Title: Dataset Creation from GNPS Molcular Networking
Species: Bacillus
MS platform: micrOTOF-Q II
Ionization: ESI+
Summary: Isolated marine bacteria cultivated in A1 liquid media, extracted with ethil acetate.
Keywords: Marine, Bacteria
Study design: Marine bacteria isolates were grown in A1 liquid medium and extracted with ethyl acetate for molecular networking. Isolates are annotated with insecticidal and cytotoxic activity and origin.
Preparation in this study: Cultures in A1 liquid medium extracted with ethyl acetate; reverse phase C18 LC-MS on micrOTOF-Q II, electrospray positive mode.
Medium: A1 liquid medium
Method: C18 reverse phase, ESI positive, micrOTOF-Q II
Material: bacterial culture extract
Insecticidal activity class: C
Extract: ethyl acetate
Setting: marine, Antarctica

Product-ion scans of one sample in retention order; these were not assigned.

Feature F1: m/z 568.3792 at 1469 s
**main peaks [20-100%]** 105.0649,156.0747,270.0321,271.1496,291.2396,294.9364,309.2131,327.2603,359.2155,378.2513,438.3245,515.3619,533.3896,566.4431

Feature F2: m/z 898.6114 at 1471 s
**main peaks [20-100%]** 115.1130,323.1691,362.1388,388.3217,403.2015,483.2317,517.7499,527.4992,531.1299,572.4055,651.9883,655.9494,657.4246,846.4944

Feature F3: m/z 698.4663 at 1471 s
**main peaks [20-100%]** 111.0402,123.1149,305.1428,318.1623,453.2803,464.9983,465.4836,514.8425,631.4512,681.4484,682.4430,684.4316,696.4163,698.4688

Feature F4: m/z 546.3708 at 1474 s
**main peaks [20-100%]** 99.0439,103.0508,118.0767,159.1627,289.2290,291.2352,292.2313,309.1878,313.3363,319.1298,326.9865,334.2185,371.1781,397.2331

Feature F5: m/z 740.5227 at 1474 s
**main peaks [20-100%]** 323.2216,341.2357,341.3550,386.3077,430.9158,496.3367,496.4768,497.3315,551.5035,609.4210,670.1068,738.5139
**other peaks [0-20%]** 350.1316,495.3669

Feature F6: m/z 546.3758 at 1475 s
**main peaks [20-100%]** 103.0454,106.0721,121.0663,289.2162,291.2263,292.2327,293.1972,309.1999,335.2652,370.2757,403.2450,441.3393,490.2867,527.3461

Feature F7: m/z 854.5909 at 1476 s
**main peaks [20-100%]** 286.0101,322.0797,345.1248,385.2381,410.3924,422.3597,473.1696,508.8531,555.2622,583.2683,650.3563,701.3329,837.5738,854.5917

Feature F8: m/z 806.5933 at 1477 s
**main peaks [20-100%]** 135.1156,333.1546,370.7297,373.2218,423.2227,427.0282,430.9149,446.3161,483.2704,491.9693,504.9932,537.3360,600.1912,793.5428

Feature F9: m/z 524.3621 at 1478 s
**main peaks [20-100%]** 109.0707,121.0706,267.2541,291.2289,299.2874,335.2559,351.2132,522.3671,522.5936
**other peaks [0-20%]** 95.0480,263.1689,266.8526,288.1317,324.2466

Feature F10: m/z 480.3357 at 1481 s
**main peaks [20-100%]** 100.0813,119.0832,262.1855,274.2740,291.2444,299.0615,307.1376,347.1832,362.2752,370.9973,402.1426,407.2077,439.2711,446.3433

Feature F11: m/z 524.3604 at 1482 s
**main peaks [20-100%]** 92.0542,107.1139,121.0640,267.1766,291.2301,292.2459,299.1767,318.2434,327.1729,335.2560,397.2379,507.3482,508.4055
**other peaks [0-20%]** 96.0364

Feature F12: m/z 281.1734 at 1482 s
**main peaks [20-100%]** 91.0555,107.0475,117.0675,118.0851,121.0269,164.9209,279.0750,279.2509,281.1716

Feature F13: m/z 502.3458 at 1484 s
**main peaks [20-100%]** 107.0434,113.0576,121.0701,165.0841,178.1128,291.2397,292.2345,356.1775,360.2153,367.2379,441.3237,470.3141,475.1504,500.3167

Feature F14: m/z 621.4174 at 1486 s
**main peaks [20-100%]** 621.4168
**other peaks [0-20%]** 241.9361,279.1365,307.1342,308.1318,310.1562,319.1658,378.8506,487.3214,540.4421,541.4425,545.4026,603.3852,619.3281

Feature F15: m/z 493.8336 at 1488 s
**main peaks [20-100%]** 91.0504,107.9768,117.0690,129.0444,130.0422,146.0975,281.1599,283.1831,326.2110,339.2303,412.1131,474.3105,478.2657,491.3275

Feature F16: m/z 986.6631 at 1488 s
**main peaks [20-100%]** 291.2359,986.6539
**other peaks [0-20%]** 322.0215,327.1410,428.2206,434.2766,440.0424,606.5118,636.8143,652.4102,709.4854,740.0319,786.5102,969.6284

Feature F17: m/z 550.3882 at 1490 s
**main peaks [20-100%]** 550.3800
**other peaks [0-20%]** 95.0570,171.1147,299.2701,309.1845,324.3080,331.2106,336.0983,343.1322,382.0893,452.1910,463.2868,508.2963,548.3506

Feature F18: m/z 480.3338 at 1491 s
**main peaks [20-100%]** 91.0480,103.0518,104.0552,105.0706,107.0472,121.0644,270.0337,291.2333,292.2320,343.1302,478.3429
**other peaks [0-20%]** 265.1880,273.2070,441.2611

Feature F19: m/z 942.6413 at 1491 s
**main peaks [20-100%]** 121.0855,275.1778,293.2309,299.0695,301.1442,317.1141,325.1743,343.1443,414.0734,432.7562,476.7854,578.0023,659.3668,928.8501

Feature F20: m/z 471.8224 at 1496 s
**main peaks [20-100%]** 103.0502,240.1853,261.0444,268.0153,288.2645,301.1385,329.2130,333.2499,355.1043,365.0258,378.1308,407.2016,439.3439,469.3033

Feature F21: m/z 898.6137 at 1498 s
**main peaks [20-100%]** 105.0587,133.0793,277.2095,291.2356,292.2458,301.1234,343.1430,345.1335,347.0659,377.0653,397.2522,423.1935,480.7844,883.5129

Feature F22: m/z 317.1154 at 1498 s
**main peaks [20-100%]** 106.0508,109.0543,121.0948,277.1548,277.2876,284.1551,301.2481,314.1759,314.3412,314.8562,315.1517,317.1172

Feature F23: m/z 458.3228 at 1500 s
**main peaks [20-100%]** 91.0494,117.0690,121.0640,122.0708,131.0780,133.0840,291.2351,310.2981,315.1934,341.1849,397.2512,439.3038,439.3885,456.3528

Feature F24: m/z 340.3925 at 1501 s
**main peaks [20-100%]** 340.3925
**other peaks [0-20%]** 105.0680,301.1427,338.6517,338.8849

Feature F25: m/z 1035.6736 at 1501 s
**main peaks [20-100%]** 328.1830,351.2240,352.2231,464.3099,676.4592,685.4488,1035.6650
**other peaks [0-20%]** 436.3162,441.2563,465.3080,577.3969,677.4734,686.4429,903.5695

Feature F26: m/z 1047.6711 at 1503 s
**main peaks [20-100%]** 1047.6677
**other peaks [0-20%]** 660.4568,706.4834,707.4367,731.4996,732.5103,803.4886,804.4972,805.4911,821.5014,934.5820,935.5832,936.5986,1030.6389

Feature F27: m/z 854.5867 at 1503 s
**main peaks [20-100%]** 121.0639,838.5606,839.5676,854.5852
**other peaks [0-20%]** 107.0854,291.2224,291.3146,292.2246,293.2332,309.2269,486.2960,837.5408,838.7957,840.5536

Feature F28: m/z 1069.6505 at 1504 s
**main peaks [20-100%]** 1069.6469
**other peaks [0-20%]** 557.3030,583.3118,705.4871,706.4906,825.4519,826.4821,881.4744,899.4730,900.4816,1047.6653,1051.6509,1052.6617,1055.6379

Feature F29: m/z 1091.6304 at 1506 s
**main peaks [20-100%]** 921.4622,1091.6396
**other peaks [0-20%]** 270.0371,558.3214,705.4767,752.3721,833.5711,859.5386,922.4471,923.4824,924.4404,1073.6842,1074.6487,1089.6570

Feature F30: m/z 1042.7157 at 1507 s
**main peaks [20-100%]** 341.2415,441.2668,454.3277,455.3270,567.4101,666.4773,685.4478,686.4464,803.4898,1025.6833,1026.6910,1027.6880
**other peaks [0-20%]** 342.2321,934.5717

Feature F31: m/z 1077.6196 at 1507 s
**main peaks [20-100%]** 1013.6185,1014.6309,1069.6422,1075.6399,1077.6252
**other peaks [0-20%]** 270.0281,301.1350,501.3426,620.4134,921.4690,1015.6158,1047.6720,1063.6262,1070.6874

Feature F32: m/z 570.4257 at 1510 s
**main peaks [20-100%]** 149.0289,271.2248,293.2054,301.1462,343.1365,359.2740,553.3912,554.3932,555.4065,570.4214
**other peaks [0-20%]** 121.1386,227.2156,279.1597,294.3269

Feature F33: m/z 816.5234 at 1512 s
**main peaks [20-100%]** 816.5192
**other peaks [0-20%]** 270.0336,316.1125,329.2130,343.1355,407.3552,412.3014,414.1144,420.2972,422.2555,495.4357,551.5013,706.6823,800.3227

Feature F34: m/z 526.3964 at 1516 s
**main peaks [20-100%]** 130.0445,131.0838,291.2563,301.1372,301.2691,327.2078,494.1775,509.3622,510.3771
**other peaks [0-20%]** 119.0837,227.2007,271.1637,302.2380,321.0996

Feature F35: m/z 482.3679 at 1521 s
**main peaks [20-100%]** 95.0830,97.0954,227.1935,295.1171,303.1282,343.1235,344.1229,345.2164,365.1736,379.0064,411.3329,423.3670,465.3433,480.4028

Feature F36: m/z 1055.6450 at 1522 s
**main peaks [20-100%]** 1055.6443
**other peaks [0-20%]** 337.2519,355.2607,360.1884,362.1423,371.1637,411.2350,451.3215,467.2556,476.2313,484.2740,502.2888,719.4044,720.3920

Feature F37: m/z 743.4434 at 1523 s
**main peaks [20-100%]** 313.2309,343.1890,364.1037,423.3145,465.3488,474.0541,498.3945,505.2914,551.4854,552.5013,627.3984,628.4182,699.4548,741.4333

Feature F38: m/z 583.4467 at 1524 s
**main peaks [20-100%]** 339.2648,340.2646
**other peaks [0-20%]** 101.0738,107.0848,133.0885,294.2440,299.2425,302.1292,317.2176,336.9339,371.1540,411.3622,412.3786,452.3567

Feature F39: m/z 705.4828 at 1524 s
**main peaks [20-100%]** 131.0740,270.0281,291.2239,301.1373,309.1877,335.2515,447.3157,537.4802,565.5009,628.4937,703.4510,705.4764
**other peaks [0-20%]** 289.2651,522.3660

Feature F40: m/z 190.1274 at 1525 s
**main peaks [20-100%]** 100.0283,101.0718,105.0703,130.9087

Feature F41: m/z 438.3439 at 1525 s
**main peaks [20-100%]** 95.0847,109.0961,111.0638,227.1944,301.1394,302.0291,324.0802,339.0679,353.2680,416.1124,419.3254,420.3820,422.3594,436.3167

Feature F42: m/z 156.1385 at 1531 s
**main peaks [20-100%]** 96.0388

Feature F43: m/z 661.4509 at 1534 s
**main peaks [20-100%]** 105.0736,291.2295,318.2450,423.3011,486.3687,567.4474,584.4575,661.4539
**other peaks [0-20%]** 133.0872,317.2464,333.1812,336.2612,379.2744,659.3475

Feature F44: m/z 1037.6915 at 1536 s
**main peaks [20-100%]** 353.2412,441.2691,1037.6791
**other peaks [0-20%]** 328.1873,335.2350,342.2049,395.2557,423.3035,449.2983,459.2908,466.3298,579.4066,685.4466,1020.6614

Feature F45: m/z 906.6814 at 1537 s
**main peaks [20-100%]** 299.2598,423.3105,549.4736
**other peaks [0-20%]** 300.2556,325.2740,362.8124,424.3038,440.1266,508.2892,537.4703,550.4822,551.4752,573.2433,584.8695

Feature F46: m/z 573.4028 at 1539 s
**main peaks [20-100%]** 121.0541,133.0897,175.1037,291.2337,295.1589,301.1324,309.1804,323.1188,355.2309,359.2130,371.2411,423.3099,431.2831,512.2879

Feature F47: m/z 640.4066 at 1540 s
**main peaks [20-100%]** 640.4097
**other peaks [0-20%]** 287.1434,303.1349,331.1729,375.1956,423.3001,493.2871,553.2998,554.2893,620.4362,621.4308,623.4963,637.4529,638.8900

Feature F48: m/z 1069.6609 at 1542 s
**main peaks [20-100%]** 1069.6534
**other peaks [0-20%]** 279.1539,351.2625,369.2619,376.1491,394.1703,423.2979,441.2805,465.3390,482.3651,518.3577,595.4301,655.3961,719.3981

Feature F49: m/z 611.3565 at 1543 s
**main peaks [20-100%]** 611.3525
**other peaks [0-20%]** 261.1470,270.0229,298.7398,341.1960,355.0680,357.0577,365.2503,373.0992,406.2429,423.2949,532.4280,534.8879,609.3126

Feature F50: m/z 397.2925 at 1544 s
**main peaks [20-100%]** 98.0936,99.0280,121.0579,124.0753,126.1225,270.0508,271.1451,277.2090,283.2354,291.1666,337.2810,357.1259,362.2904,377.2678

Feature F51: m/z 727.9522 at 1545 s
**main peaks [20-100%]** 105.0667,537.4845,538.4955
**other peaks [0-20%]** 106.0702,133.0816,309.1836,423.2914,595.3785,614.8579,633.4586,634.4537,708.4724,724.5144,725.5120

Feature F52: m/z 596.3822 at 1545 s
**main peaks [20-100%]** 596.3851
**other peaks [0-20%]** 197.9118,292.2283,301.1418,329.2079,338.2673,347.1673,375.1853,509.2709,510.2632,576.4056,577.4122,593.4293,594.4540

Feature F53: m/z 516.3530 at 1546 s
**main peaks [20-100%]** 103.0361,270.0542,288.0802,291.2254,309.1693,336.3150,367.3214,373.1825,386.1190
**other peaks [0-20%]** 105.0657,122.0662,283.1648,327.1748,342.1634

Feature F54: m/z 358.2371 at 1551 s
**main peaks [20-100%]** 105.0759,107.0468,117.0490,285.1551
**other peaks [0-20%]** 123.0743,136.0811,148.0938,163.1015,229.0740,271.0495,301.1422,303.1436,321.2575,340.2398

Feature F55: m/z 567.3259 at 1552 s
**main peaks [20-100%]** 567.3309
**other peaks [0-20%]** 283.2749,299.2552,321.2505,349.1702,359.1152,382.2936,422.3627,423.3117,424.3671,551.4396,564.3788,565.3919,565.5169

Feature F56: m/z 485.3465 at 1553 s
**main peaks [20-100%]** 103.0475,121.0654,133.0783,291.2228,299.2629,305.2343,315.1792,343.1171,359.2043
**other peaks [0-20%]** 119.0854,295.1452,329.1436,349.2396,411.3242

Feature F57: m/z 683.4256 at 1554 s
**main peaks [20-100%]** 105.0682
**other peaks [0-20%]** 106.0727,327.1670,329.1917,330.1873,373.2187,568.4083,570.8292,571.3647,663.4669,664.4539,680.4957,681.4944

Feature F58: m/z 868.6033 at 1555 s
**main peaks [20-100%]** 301.1487,311.1237,324.0688,338.0943,343.2128,344.1218,353.2470,376.2356,380.0215,497.3769,501.2980,571.0574,757.2386,853.5522

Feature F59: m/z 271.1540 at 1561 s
**main peaks [20-100%]** 121.0719,150.1243,189.9949,255.2159

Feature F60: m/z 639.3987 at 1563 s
**main peaks [20-100%]** 105.0691
**other peaks [0-20%]** 103.0508,106.0723,327.1773,329.1902,331.2267,371.2236,373.2193,477.2844,619.4330,636.4619,639.4064

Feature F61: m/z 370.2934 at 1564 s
**main peaks [20-100%]** 91.0496,103.0483,121.0626,368.4165
**other peaks [0-20%]** 92.0541,93.0613,122.0675,133.0918,165.0956,227.1308,291.2254,324.3308,327.0857,331.2336

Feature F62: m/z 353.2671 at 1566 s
**main peaks [20-100%]** 319.2975,336.3232
**other peaks [0-20%]** 85.0611,91.0517,95.0785,97.1070,109.1056,121.0593,134.0555,294.2682,301.2868,311.1278,320.3213,337.2924

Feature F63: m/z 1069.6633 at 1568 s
**main peaks [20-100%]** 475.2155,1069.6565
**other peaks [0-20%]** 351.2595,360.2000,369.2741,476.2233,481.2729,482.3437,498.3006,516.3190,525.2995,629.4123,719.3997,720.3846

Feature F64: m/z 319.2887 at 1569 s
**main peaks [20-100%]** 95.0810,98.0953,104.0657,105.0725,107.0810,107.9591,109.0941,256.2036,275.2411,282.2699,303.2244,317.1144,317.1812
**other peaks [0-20%]** 199.0697

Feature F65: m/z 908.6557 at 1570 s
**main peaks [20-100%]** 108.0724,299.2546,300.2642,301.2886,302.2755,355.3282,430.9630,447.1573,451.2751,513.3336,541.3779,596.4205,715.0671,798.4553

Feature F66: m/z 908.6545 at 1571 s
**main peaks [20-100%]** 109.1000,261.2296,270.0471,285.0259,291.2266,299.2524,300.2614,303.2607,440.1137,469.8517,603.4071,624.3514,667.4144,791.3513

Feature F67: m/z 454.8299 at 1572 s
**main peaks [20-100%]** 315.1826,438.4287,441.3128
**other peaks [0-20%]** 91.0492,103.0571,105.0620,135.0811,291.2359,317.2290,319.8106,321.2517,331.2099,439.4414,453.3260

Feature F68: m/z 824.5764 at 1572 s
**main peaks [20-100%]** 423.3136,424.3081,807.5272,808.5430,824.5721
**other peaks [0-20%]** 111.0432,305.2366,306.2482,311.2072,378.2673,421.7971,425.3122,516.2684,672.2013

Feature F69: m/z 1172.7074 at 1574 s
**main peaks [20-100%]** 105.0685,329.1899,1172.7023
**other peaks [0-20%]** 103.0567,106.0692,117.0887,133.0821,295.1562,327.1856,330.1918,373.2080,477.2787,478.2834,821.5245

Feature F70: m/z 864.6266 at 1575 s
**main peaks [20-100%]** 111.1114,133.0746,268.2212,287.2166,299.2513,301.2966,339.1497,377.2150,436.1935,565.8027,848.5970,849.5882,851.5936,864.6310

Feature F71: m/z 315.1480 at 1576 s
**main peaks [20-100%]** 91.0419,95.0880,117.0704,123.0094,177.0775,279.2292,284.1665,298.1962,313.2196,313.3604

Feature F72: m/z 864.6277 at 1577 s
**main peaks [20-100%]** 299.2645,301.2775,373.2792,393.1574,438.0833,443.1619,566.1199,577.4691,831.5829,847.6376,848.6002,849.6183,851.5540,864.6273

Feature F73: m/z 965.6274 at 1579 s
**main peaks [20-100%]** 281.1808,282.1794,328.1832,329.1841,338.1966,410.2895,412.2715,413.2720,414.3340,424.2535,529.3485,600.1069,948.6167,950.6540

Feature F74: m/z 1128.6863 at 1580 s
**main peaks [20-100%]** 105.0670,329.1882,1128.6791
**other peaks [0-20%]** 103.0554,106.0747,131.0802,133.0834,251.1430,327.1737,328.1734,330.1944,373.2111,477.2725,1111.6575

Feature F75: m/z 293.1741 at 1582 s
**main peaks [20-100%]** 121.0285,149.0230
**other peaks [0-20%]** 93.0313,96.0442,105.0650,108.0238,122.0459,131.1752,149.9098,150.0225,150.1826,153.9299,277.2494

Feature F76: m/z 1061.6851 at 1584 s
**main peaks [20-100%]** 1061.6810
**other peaks [0-20%]** 674.4893,707.4370,719.4930,745.5155,817.4997,818.5033,819.4984,835.5140,878.4882,948.5960,949.6019,950.6175,1044.6444

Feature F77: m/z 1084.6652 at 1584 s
**main peaks [20-100%]** 105.0689,1084.6543
**other peaks [0-20%]** 106.0705,131.0810,133.0857,251.1474,327.1743,329.1871,330.1906,353.1885,373.2181,719.4976,1067.6223,1069.6495

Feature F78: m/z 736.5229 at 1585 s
**main peaks [20-100%]** 719.4917,736.5176
**other peaks [0-20%]** 121.0658,133.0771,135.0791,261.2215,305.2490,306.2475,397.2427,579.3279,720.4940,721.4921,722.4577,733.5268

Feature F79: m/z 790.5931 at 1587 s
**main peaks [20-100%]** 605.5446,790.5837
**other peaks [0-20%]** 327.1983,339.2911,359.2126,425.7814,443.2953,541.4685,603.5281,606.5630,683.4266,729.2910,773.5657,774.5613

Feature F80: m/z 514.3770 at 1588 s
**main peaks [20-100%]** 117.0939,133.1144,265.1631,291.2435,309.1877,327.2028,343.1265,360.2050,379.2896,441.2827,444.2158,497.3521,503.2977,512.2554

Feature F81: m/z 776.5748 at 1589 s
**main peaks [20-100%]** 776.5693
**other peaks [0-20%]** 301.2741,309.1846,353.2213,397.2442,441.2764,495.3785,591.3581,592.3574,605.5491,759.5400,760.5496,761.5480,763.5145

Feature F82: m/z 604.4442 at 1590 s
**main peaks [20-100%]** 305.2495,447.2571,587.4118,588.4136,604.4406
**other peaks [0-20%]** 121.0613,277.2238,303.1470,335.2658,349.2671,448.2839,569.4067,589.4216,602.4600

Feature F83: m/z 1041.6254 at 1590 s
**main peaks [20-100%]** 105.0686,1041.6323
**other peaks [0-20%]** 106.0708,133.0846,327.1730,329.1889,330.1877,355.2578,356.2628,373.2176,468.3383,681.4896,1023.5936,1024.6064

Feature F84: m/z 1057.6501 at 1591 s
**main peaks [20-100%]** 1057.6510
**other peaks [0-20%]** 355.2491,413.2715,441.2678,468.3351,469.3352,670.4415,680.4920,685.4453,817.5034,944.5438,948.5895,1039.6941,1040.6941

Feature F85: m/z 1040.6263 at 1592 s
**main peaks [20-100%]** 105.0688,1040.6310
**other peaks [0-20%]** 106.0721,131.0810,133.0849,329.1904,330.1962,355.2560,373.2087,468.3420,685.4491,686.4545,1023.5978,1024.6169

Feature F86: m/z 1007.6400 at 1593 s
**main peaks [20-100%]** 323.1958,328.1837,649.4281,1007.6406
**other peaks [0-20%]** 117.0872,360.2042,409.2738,413.2676,436.2685,441.2789,648.4158,650.4040,685.4399,686.4533

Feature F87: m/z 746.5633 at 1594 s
**main peaks [20-100%]** 729.5363,746.5608
**other peaks [0-20%]** 142.9295,284.0216,325.2721,423.2977,547.3473,548.3237,649.4554,650.4396,730.5401,731.5362,743.4827,744.5089

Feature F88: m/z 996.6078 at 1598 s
**main peaks [20-100%]** 105.0685,996.5991
**other peaks [0-20%]** 103.0510,106.0729,121.0642,131.0820,133.0843,251.1453,329.1901,330.1949,477.2716,979.5665,980.5911,981.5820

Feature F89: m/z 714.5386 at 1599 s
**main peaks [20-100%]** 523.4558,697.5195,714.5312
**other peaks [0-20%]** 273.2070,283.0468,299.2555,425.3134,447.3488,524.4214,541.3945,677.4011,686.3904,698.5043,712.5048

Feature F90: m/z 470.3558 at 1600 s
**main peaks [20-100%]** 283.1743,452.4451,453.4479
**other peaks [0-20%]** 133.0894,284.1770,291.2196,299.2623,315.2893,389.3141,409.3343,435.4324,451.3406,454.4543,455.3374

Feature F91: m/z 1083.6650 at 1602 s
**main peaks [20-100%]** 1069.6528,1083.6539
**other peaks [0-20%]** 105.0691,133.0834,329.1830,351.2576,370.1856,475.2094,557.2944,655.3933,719.4760,839.5032,1065.6505,1070.6610
